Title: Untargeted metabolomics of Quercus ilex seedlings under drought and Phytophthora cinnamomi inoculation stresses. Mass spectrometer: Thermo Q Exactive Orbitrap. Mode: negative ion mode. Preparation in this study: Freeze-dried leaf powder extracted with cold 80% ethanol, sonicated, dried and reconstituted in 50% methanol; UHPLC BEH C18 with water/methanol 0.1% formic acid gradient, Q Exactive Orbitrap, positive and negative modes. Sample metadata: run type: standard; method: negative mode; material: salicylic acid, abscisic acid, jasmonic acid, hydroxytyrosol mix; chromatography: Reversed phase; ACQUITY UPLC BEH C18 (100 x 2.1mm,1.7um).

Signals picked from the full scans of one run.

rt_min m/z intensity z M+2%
2.51 112.9855 3.0e8 - -
2.52 96.9696 6.0e7 - -
2.56 78.9590 5.3e6 - -
2.56 112.9897 2.4e6 - -
2.56 96.9601 1.8e6 - -
2.60 112.9855 3.2e8 - -
2.60 153.0193 1.8e6 - -
2.62 116.9284 1.7e7 - -
2.67 113.9887 6.6e6 - -
2.67 117.9286 2.0e6 - -
2.71 78.9590 4.7e6 - -
2.72 113.9888 6.4e6 - -
2.79 96.9696 5.6e7 - -
2.79 142.9750 1.4e6 - -
2.80 112.9814 2.6e6 - -
2.83 112.9822 3.1e6 - -
2.85 78.9590 5.0e6 - -
2.85 142.9750 1.4e6 - -
2.86 145.9307 1.7e6 - -
2.87 112.9855 3.1e8 1 -
2.87 91.0037 5.8e6 - -
2.89 96.9601 1.7e6 - -
2.90 78.9590 5.1e6 - -
2.95 142.9750 1.7e6 - -
3.02 96.9696 5.9e7 - -
3.02 112.9814 2.3e6 - -
3.03 78.9590 5.2e6 - -
3.03 100.9336 3.2e6 - -
3.08 116.9284 1.8e7 - -
3.08 91.0037 5.8e6 - -
3.08 176.9359 3.2e6 - -
3.12 78.9590 5.7e6 - -
3.13 96.9696 6.4e7 - -
3.14 117.9286 2.1e6 - -
3.16 78.9590 5.3e6 - -
3.17 142.9750 1.5e6 - -
3.24 142.9750 1.5e6 - -
3.30 96.9601 1.6e6 - -
3.32 153.0557 6.5e7 1 1
3.32 123.0451 3.8e6 1 -
